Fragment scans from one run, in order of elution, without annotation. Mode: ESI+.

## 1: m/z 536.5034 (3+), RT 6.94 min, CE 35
**Strong [> 10 %]** 149.0447,167.0553,173.4595,262.2528,280.2633,299.0615,344.9767,415.0370,503.1078,518.4928,519.1386
**Weak [≤ 10 %]** 250.2526,359.0287,500.4823

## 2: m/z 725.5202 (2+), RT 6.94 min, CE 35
**Strong [> 10 %]** 133.0855,134.0889,147.3502,147.3604,147.3709,173.4619,177.1116,221.1381,227.1279,341.3413,483.3597,521.4477,691.5424,1213.8683

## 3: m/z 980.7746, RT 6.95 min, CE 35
**Strong [> 10 %]** 109.1008,121.1009,275.2006,291.1950,293.2105,493.3898,507.3673,591.4998,601.5184,617.5114,629.4753,645.4703,867.7030,980.7716

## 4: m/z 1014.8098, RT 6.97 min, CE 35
**Strong [> 10 %]** 155.9522,157.1220,213.2606,221.1853,247.7818,269.6985,306.0651,491.0361,498.4118,578.2961,601.5146,633.7475,639.5665,933.7210

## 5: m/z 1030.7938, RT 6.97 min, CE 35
**Strong [> 10 %]** 171.0341,205.7715,285.0484,311.9933,1025.6997,1030.7878
**Weak [≤ 10 %]** 111.0797,111.0915,133.9787,140.9483

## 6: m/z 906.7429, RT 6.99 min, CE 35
**Strong [> 10 %]** 93.0696,95.0853,105.0696,107.0853,109.1009,117.1561,121.1009,133.0858,135.1165,219.9918,485.3652,553.5361,575.5040,629.5502

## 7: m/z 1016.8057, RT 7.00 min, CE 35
**Strong [> 10 %]** 103.1184,136.1430,136.9515,149.9165,188.0856,192.1565,339.8091,455.2616,631.4819,801.2224

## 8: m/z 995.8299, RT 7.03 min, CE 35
**Strong [> 10 %]** 109.1008,336.0350,434.2989,492.3772,494.3908,518.5398,522.3492,601.5197,608.1899,614.4828,616.4987,618.5176,713.4990,714.5311

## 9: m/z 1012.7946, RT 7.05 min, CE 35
**Strong [> 10 %]** 109.1010,111.0912,121.1012,133.0859,133.1010,151.1116,179.9121,211.0001,239.8083,397.4199,411.6866,575.5037,615.4981,959.8424

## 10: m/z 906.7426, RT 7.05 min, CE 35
**Strong [> 10 %]** 95.0852,277.2154,340.6846,387.1751,398.3454,402.4065,418.6575,471.5471,496.3951,526.6739,547.4736,552.4539,732.8618,830.7360

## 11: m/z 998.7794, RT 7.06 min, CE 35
**Strong [> 10 %]** 109.1009,265.2086,285.0097,299.0616,355.0705,467.3727,521.3864,573.4883,575.5032,582.9139,589.4808,601.5206,621.4708,703.1871

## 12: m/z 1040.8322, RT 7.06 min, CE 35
**Strong [> 10 %]** 105.0697,109.0092,110.0373,111.0914,113.9808,175.0065,201.2143,232.0075,277.2157,377.0773,665.5377,772.0441

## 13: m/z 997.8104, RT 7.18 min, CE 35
**Strong [> 10 %]** 109.1009,135.1165,227.1275,277.2159,278.2195,466.3615,467.3736,493.3893,494.3925,573.4875,589.4855,754.6050,768.6218,868.7085

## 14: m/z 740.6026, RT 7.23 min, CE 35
**Strong [> 10 %]** 184.0732
**Weak [≤ 10 %]** 86.0962,124.9995,367.3372,523.4727,601.5212

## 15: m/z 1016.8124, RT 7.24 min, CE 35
**Strong [> 10 %]** 123.0887,135.1165,181.7944,200.8262,216.0510,296.7786,541.7078,723.5168

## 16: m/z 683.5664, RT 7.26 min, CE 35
**Strong [> 10 %]** 81.0697,89.0594,109.1008,123.0363,339.2878,420.5124,466.3621,488.8193,494.4307,504.1299,555.0432,602.5225,620.5324

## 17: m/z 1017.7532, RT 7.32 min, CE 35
**Strong [> 10 %]** 230.7668,241.1100,731.0647,777.5466,911.6550,929.6622,1017.7507
**Weak [≤ 10 %]** 101.9602,104.0700,161.0385,168.8621,221.1311,390.8380,463.8479

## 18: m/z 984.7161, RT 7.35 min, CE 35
**Strong [> 10 %]** 109.1009,224.9056,230.7862,313.2736,471.8597,575.5031,577.5161,600.6324,611.4629,617.5093,629.4708,727.5098,896.6122,931.6975

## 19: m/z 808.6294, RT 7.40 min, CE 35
**Strong [> 10 %]** 184.0731
**Weak [≤ 10 %]** 124.9996

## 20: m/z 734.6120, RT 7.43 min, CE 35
**Strong [> 10 %]** 184.0732
**Weak [≤ 10 %]** 86.0963,124.9997,185.0767

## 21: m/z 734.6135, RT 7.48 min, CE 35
**Strong [> 10 %]** 184.0732
**Weak [≤ 10 %]** 86.0963,124.9997,185.0766,186.0775

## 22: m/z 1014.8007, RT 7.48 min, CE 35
**Strong [> 10 %]** 105.0697,109.1009,111.0914,121.1008,133.1006,146.8297,151.0143,166.1873,277.2168,313.2730,352.8297,492.9261,575.5024,697.4685

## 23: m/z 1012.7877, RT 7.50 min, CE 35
**Strong [> 10 %]** 603.5347,713.4662,1012.7816
**Weak [≤ 10 %]** 109.1010,111.0914,133.0853,202.2152,288.0750,293.2115,395.2789,531.4044,716.5452,730.5336,849.7080

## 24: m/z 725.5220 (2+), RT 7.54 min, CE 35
**Strong [> 10 %]** 133.0857,147.3480,147.3577,173.4581,177.1119,221.1383,341.3418,353.2160,385.3692,549.4855,725.5234,872.5406,916.5701,1093.6630

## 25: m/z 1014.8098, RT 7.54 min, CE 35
**Strong [> 10 %]** 105.0697,107.0854,109.1010,111.0913,149.1321,227.1284,277.2154,467.3739,549.4877,575.5036,601.5170,851.7157,869.7134,933.7106

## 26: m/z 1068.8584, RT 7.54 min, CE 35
**Strong [> 10 %]** 102.0555,161.1324,175.9839,178.1694,179.8044,185.9560,569.2147,595.8148,599.3762,786.2208,904.5162,961.7440

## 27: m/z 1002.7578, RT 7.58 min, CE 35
**Strong [> 10 %]** 914.6760,984.7513,1002.7589
**Weak [≤ 10 %]** 109.1012,148.0655,184.0744,193.9781,502.1075,575.5001,613.4847,877.8722

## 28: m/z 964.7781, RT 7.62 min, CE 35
**Strong [> 10 %]** 109.1010,133.1008,135.1166,277.2162,293.2109,339.2890,493.3898,589.4838,601.5188,613.4825,615.4985,617.5140,629.4764,631.4913

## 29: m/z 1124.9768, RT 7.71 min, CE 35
**Strong [> 10 %]** 133.0855,560.5004,587.4640
**Weak [≤ 10 %]** 177.1118,221.1388,341.3409,385.3683,686.2356,747.9774,1107.7913

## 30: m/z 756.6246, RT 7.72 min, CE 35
**Strong [> 10 %]** 89.0595,133.0857,137.1236,146.9810,177.1119,362.1870,369.3526,391.3316,423.4834,445.2455,573.5430,656.8237,685.4715,697.5335

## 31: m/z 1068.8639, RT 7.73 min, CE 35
**Strong [> 10 %]** 132.8904,163.0915,234.1609,286.9552,413.3788,477.9853,484.0604,509.7364,518.6988,1064.8011,1068.8621

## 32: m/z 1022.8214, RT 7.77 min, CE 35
**Strong [> 10 %]** 107.0852,109.1010,119.0852,152.0321,156.9277,161.1325,217.1061,277.2162,293.2117,489.3571,493.3900,531.4020,589.4806,617.5123

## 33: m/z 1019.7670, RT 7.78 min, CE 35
**Strong [> 10 %]** 1001.7635,1019.7681
**Weak [≤ 10 %]** 108.9470,109.0368,150.0678,275.0906,283.0829,381.2072,400.8097,409.0355,577.5164,815.5665,827.6068,889.6306

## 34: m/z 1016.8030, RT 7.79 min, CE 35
**Strong [> 10 %]** 109.1010,111.0916,133.1006,151.1116,202.8874,370.9149,511.9966,575.5038,655.4963,675.0767,719.5727,725.5454,757.6265,1016.7879

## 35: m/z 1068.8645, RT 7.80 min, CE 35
**Strong [> 10 %]** 112.0973,113.1545,193.0289,273.8068,314.8758,355.4403,815.0954,862.4654,919.0622

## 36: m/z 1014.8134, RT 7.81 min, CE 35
**Strong [> 10 %]** 107.0853,109.1008,111.0915,202.8685,246.8592,339.2887,354.9563,363.0987,575.5048,577.5215,742.4545

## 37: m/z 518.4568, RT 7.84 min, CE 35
**Strong [> 10 %]** 73.0285,89.0595,92.9918,124.0595,133.0855,151.0964,156.1478,174.0697,218.1699,374.4148,431.7538,460.9900

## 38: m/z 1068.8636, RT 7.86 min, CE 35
**Strong [> 10 %]** 133.8635,148.0108,169.1435,172.8558,177.9883,178.0222,208.8855,228.0816,489.5613,643.9815,660.0872,820.8142,892.9178,943.2603

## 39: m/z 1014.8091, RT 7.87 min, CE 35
**Strong [> 10 %]** 149.1327,163.0586,178.9434,204.1225,232.8504,577.5162,591.3915,745.2843,773.1752

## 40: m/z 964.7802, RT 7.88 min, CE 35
**Strong [> 10 %]** 107.0852,109.1009,135.1165,161.1322,277.2160,293.2108,493.3894,573.4888,575.5042,589.4814,601.5184,613.4809,615.4971,629.4763

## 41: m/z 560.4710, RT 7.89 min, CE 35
**Strong [> 10 %]** 106.8718,283.2630,305.0847

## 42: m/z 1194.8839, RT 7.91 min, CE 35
**Strong [> 10 %]** 327.0782,383.1416,439.2039,495.2666,551.3288,607.3912,663.4539

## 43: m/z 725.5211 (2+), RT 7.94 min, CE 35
**Strong [> 10 %]** 133.0857,173.4610,177.1120,221.1382,341.3419,353.2169,453.3206,481.3522,575.5025,576.5059,665.4623,685.4349,717.5087,725.5235

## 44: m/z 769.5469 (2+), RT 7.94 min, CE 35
**Strong [> 10 %]** 133.0857,155.0986,173.4548,173.4644,177.1119,184.0730,221.1380,283.1748,341.3419,385.3681,578.5217,685.4351,769.5563
**Weak [≤ 10 %]** 1301.9274

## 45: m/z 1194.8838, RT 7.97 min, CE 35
**Strong [> 10 %]** 327.0777,383.1410,439.2033,495.2661,551.3282,607.3906,663.4533
**Weak [≤ 10 %]** 329.2141,515.4122

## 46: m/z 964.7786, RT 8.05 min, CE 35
**Strong [> 10 %]** 105.0696,107.0853,109.1010,121.1010,133.1011,135.1167,261.2216,277.2160,293.2115,467.3730,575.5035,589.4819,601.5180,631.4894

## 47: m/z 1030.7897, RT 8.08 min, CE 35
**Strong [> 10 %]** 577.5154,942.7097,1030.7925
**Weak [≤ 10 %]** 100.0287,101.1292,111.0914,113.8940,156.9825,175.9176,199.2357,242.9664,280.7646,446.8277,900.6589

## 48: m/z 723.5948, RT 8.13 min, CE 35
**Strong [> 10 %]** 95.0861,121.1020,363.2286,409.0047,424.3160,449.3306,450.3326,452.3478,478.3634,479.3751,480.3784,506.3923,548.4795,628.8193

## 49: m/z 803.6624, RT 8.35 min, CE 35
**Strong [> 10 %]** 184.0731
**Weak [≤ 10 %]** 124.9997,759.6125

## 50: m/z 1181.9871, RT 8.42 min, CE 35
**Strong [> 10 %]** 589.4793,615.4950

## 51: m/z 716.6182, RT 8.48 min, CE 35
**Strong [> 10 %]** 147.1177,369.3550
**Weak [≤ 10 %]** 83.0859,95.0860,109.1018,133.0867,135.1176,149.1334,161.1335,175.1492,215.1808,243.2124,369.3136,369.3263

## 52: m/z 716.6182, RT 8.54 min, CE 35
**Strong [> 10 %]** 147.1177,161.1334,369.3549
**Weak [≤ 10 %]** 95.0860,109.1017,121.1018,123.1174,135.1176,149.1333,175.1492,215.1808,243.2122,259.2437,369.3135

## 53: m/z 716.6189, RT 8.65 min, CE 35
**Strong [> 10 %]** 147.1177,369.3550
**Weak [≤ 10 %]** 95.0861,109.1018,123.1175,133.1020,135.1176,149.1334,161.1335,175.1493,203.1806,215.1808,243.2124,259.2440

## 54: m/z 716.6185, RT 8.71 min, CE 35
**Strong [> 10 %]** 369.3551
**Weak [≤ 10 %]** 89.0602,95.0860,109.1017,121.1019,133.0867,135.1176,147.1177,161.1335,175.1493,177.1134,241.2178,367.3396,503.3105

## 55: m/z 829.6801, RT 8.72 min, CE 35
**Strong [> 10 %]** 184.0732,606.5555
**Weak [≤ 10 %]** 95.0853,109.1009,339.2894,502.3625,504.3781,531.4050,532.4088,558.4268,573.4157,574.4941,580.5342,605.5499

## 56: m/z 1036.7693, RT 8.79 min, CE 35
**Strong [> 10 %]** 109.1011,152.0859,156.9339,174.9781,180.8889,192.8247,252.2580,339.2886,410.4933,425.3370,549.4884,577.5168,603.5301,605.5488

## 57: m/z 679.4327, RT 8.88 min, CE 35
**Strong [> 10 %]** 343.0562,369.3519,399.1185,455.1808,474.2626,511.2429,567.3034
**Weak [≤ 10 %]** 95.0855,186.7866,464.3865,470.1332,523.3625,580.2166,648.1052

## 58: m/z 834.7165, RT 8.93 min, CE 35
**Strong [> 10 %]** 146.9815,537.4131,652.6003,653.6032,777.5955
**Weak [≤ 10 %]** 89.0594,95.0852,133.0856,135.1166,339.2896,563.3945,603.5345,776.5916,801.6564

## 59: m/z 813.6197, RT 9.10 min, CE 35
**Strong [> 10 %]** 184.0732,813.6228
**Weak [≤ 10 %]** 124.9996

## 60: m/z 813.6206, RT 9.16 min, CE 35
**Strong [> 10 %]** 184.0733,813.6187
**Weak [≤ 10 %]** 124.9998,531.3647

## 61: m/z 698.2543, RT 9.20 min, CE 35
**Strong [> 10 %]** 147.1178,161.1335,369.3552
**Weak [≤ 10 %]** 95.0861,109.1018,135.1177,149.1335,175.1493,221.0860,225.0444,239.0966,295.1055,299.0641,369.1258

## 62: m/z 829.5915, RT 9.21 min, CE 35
**Strong [> 10 %]** 184.0732,185.0765,547.3306,713.5305,741.5642,829.5919
**Weak [≤ 10 %]** 109.1011,124.9995,174.8465,199.0642,227.0594,528.3972,580.5406,640.8181

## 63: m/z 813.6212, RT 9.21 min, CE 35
**Strong [> 10 %]** 184.0732,813.6185
**Weak [≤ 10 %]** 124.9997,531.3644

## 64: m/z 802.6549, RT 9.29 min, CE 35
**Strong [> 10 %]** 184.0732,185.0766,503.3731
**Weak [≤ 10 %]** 124.9997,165.0908,339.2895,393.3003,603.5336

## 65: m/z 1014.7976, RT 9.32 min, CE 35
**Strong [> 10 %]** 109.1010,111.0913,114.1489,127.0308,164.8873,173.7900,222.2215,260.9451,280.8313,376.3357,603.5368,630.6648,956.7656,1014.7928

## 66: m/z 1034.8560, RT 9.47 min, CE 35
**Strong [> 10 %]** 107.9401,109.1011,119.9814,123.8601,125.9145,159.1687,264.1623,265.0602,272.9200,296.1379,603.5330,637.7236,672.0823,678.8615

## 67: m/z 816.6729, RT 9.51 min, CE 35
**Strong [> 10 %]** 184.0732,185.0767
**Weak [≤ 10 %]** 89.0595,95.0853,124.9996,133.0857,261.2215,517.3893,517.4277,521.4578,543.4050,545.4575,577.5203,799.6821

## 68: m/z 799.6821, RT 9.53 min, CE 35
**Strong [> 10 %]** 184.0732,519.4054
**Weak [≤ 10 %]** 95.0853,107.0854,109.1010,124.9995,264.2684,467.3744,468.3778,545.4205,552.5030,577.5232,600.5056,783.6769

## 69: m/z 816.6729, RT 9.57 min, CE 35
**Strong [> 10 %]** 184.0732,185.0766,543.4039,577.5183
**Weak [≤ 10 %]** 121.0647,124.9997,145.1011,163.1116,277.2161,339.2894,517.3884,521.4564,534.4224,616.5023

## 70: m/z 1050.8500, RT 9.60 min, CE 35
**Strong [> 10 %]** 133.1217,163.0336,165.1762,165.8533,177.1551,201.9936,275.2016,431.4419,567.4975,577.5192,603.5350,638.6011,642.2319,651.7287

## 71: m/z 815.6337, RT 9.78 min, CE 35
**Strong [> 10 %]** 184.0731,815.6414
**Weak [≤ 10 %]** 124.9996,221.1535,277.2162,521.4573,533.4208,559.4364,561.4518,577.5200,587.4673,615.4982

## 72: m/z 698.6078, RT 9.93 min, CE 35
**Strong [> 10 %]** 147.1176,161.1334,369.3549
**Weak [≤ 10 %]** 81.0701,95.0860,109.1017,121.1015,123.1171,133.1015,135.1175,149.1332,175.1491,215.1796,243.2119

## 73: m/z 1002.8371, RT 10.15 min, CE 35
**Strong [> 10 %]** 109.1011,111.0914,186.0580,221.8343,249.7307,255.0625,441.0675,466.3030,573.5527,577.5202,605.5480,606.5547,646.1131,925.7130

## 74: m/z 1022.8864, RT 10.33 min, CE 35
**Strong [> 10 %]** 403.8768,451.9392,464.2304,493.3908,535.4344,575.5031,577.5167,595.2448,605.5477,615.4966,782.4683,867.7284,886.7151,978.0668

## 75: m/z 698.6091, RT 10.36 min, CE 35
**Strong [> 10 %]** 95.0860,135.1176,147.1177,161.1335,369.3550
**Weak [≤ 10 %]** 81.0703,107.0860,109.1017,121.1019,123.1176,133.1018,149.1334,175.1492,243.2123

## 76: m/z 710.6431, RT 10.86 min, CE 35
**Strong [> 10 %]** 89.0602,95.0861,133.0863,297.2444,361.0189,369.3552,434.3429,437.3656,496.2761,497.2761,553.3362,583.8959,665.0239,665.4672

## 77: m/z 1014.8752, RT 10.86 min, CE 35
**Strong [> 10 %]** 104.0077,107.0853,111.0917,113.1069,127.1289,131.8809,140.0682,141.1185,152.1735,166.1723,313.1799,603.5322,852.0229,979.7967

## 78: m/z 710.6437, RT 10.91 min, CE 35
**Strong [> 10 %]** 89.0601,133.0865,135.1174,279.2337,297.2441,324.3281,369.3551,479.5692,609.4009,665.4655,692.6971,710.6456
**Weak [≤ 10 %]** 87.0445,496.2724

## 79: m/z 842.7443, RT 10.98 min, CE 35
**Strong [> 10 %]** 109.1008,467.3732,509.4201,551.5029
**Weak [≤ 10 %]** 95.0851,155.1066,173.1166,239.2367,439.3419,467.3340,467.4119,495.4041,521.4464,571.4677

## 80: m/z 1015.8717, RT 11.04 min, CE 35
**Strong [> 10 %]** 168.8869,183.0637,201.2188,315.7068,359.2938,360.2978,603.5334,604.5394,716.5905,799.6063,808.1264,865.0721,895.7360,980.8344

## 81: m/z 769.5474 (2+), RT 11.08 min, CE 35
**Strong [> 10 %]** 133.0857,173.4605,177.1117,221.1378
**Weak [≤ 10 %]** 180.9294,208.2879,265.1628,303.7881,309.1906,385.3685,397.2440,406.1399,769.5587,1124.8270

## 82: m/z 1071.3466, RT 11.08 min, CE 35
**Strong [> 10 %]** 107.0695,159.1524,194.1800,225.0428,239.0950,267.1923,282.8086,284.2317,299.0611,312.7312,508.4727

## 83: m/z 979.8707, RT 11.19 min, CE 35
**Strong [> 10 %]** 273.1115,377.2673,416.3835,523.7474,577.5179,578.5228,604.1219,617.5142,618.5181,619.5226,697.5408,738.7824,899.3419,921.7506

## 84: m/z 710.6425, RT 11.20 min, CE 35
**Strong [> 10 %]** 89.0601,100.1198,355.1906,367.3388,369.3540,384.1486,440.2097,496.2735,527.9481,553.3391,609.3992,665.4658,689.0790,692.6970

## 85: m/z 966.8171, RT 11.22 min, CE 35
**Strong [> 10 %]** 129.8365,133.0858,293.2102,297.7635,391.8690,542.1361,571.1276,603.5333,606.5540,619.5226,620.5375,657.5903,717.4402,891.1885

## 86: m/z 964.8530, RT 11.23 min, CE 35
**Strong [> 10 %]** 97.1011,109.1009,199.0941,578.5209,604.5314,605.5458,606.5551,618.5174

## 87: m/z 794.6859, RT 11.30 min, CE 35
**Strong [> 10 %]** 98.0113,101.0336,109.0919,111.1115,116.0013,164.8895,304.7691,425.8462,501.0876,682.9714

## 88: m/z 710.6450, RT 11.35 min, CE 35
**Strong [> 10 %]** 89.0601,133.0867,138.8812,191.8278,210.2457,284.0535,286.0773,369.3562,480.0661,496.2737,497.2765,560.2794,609.4023,665.4672

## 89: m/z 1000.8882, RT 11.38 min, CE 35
**Strong [> 10 %]** 102.0910,112.0002,125.1070,141.9300,149.1316,230.2876,258.2303,637.9567,878.1328

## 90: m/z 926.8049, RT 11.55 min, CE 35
**Strong [> 10 %]** 100.1118,100.9988,103.0034,107.0363,111.9217,145.1495,201.0077,274.8423,372.8550,387.4543,393.7856,393.8214,578.5204,584.0865

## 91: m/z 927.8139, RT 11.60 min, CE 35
**Strong [> 10 %]** 100.1119,109.1011,121.8619,132.8979,140.8236,153.0098,163.9706,283.2075,415.7675,468.3771,578.5193,596.5209,623.4881,636.6765

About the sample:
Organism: Homo sapiens
Instrument: Obitrap ID-X Tribrid
This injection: clinical group: deceased body donor; method: reversed-phase C18, positive ESI, lipidomics; time: 2-10 days (fresh, pre-placement); decomposition stage: Fresh; material: tibial bone
Project: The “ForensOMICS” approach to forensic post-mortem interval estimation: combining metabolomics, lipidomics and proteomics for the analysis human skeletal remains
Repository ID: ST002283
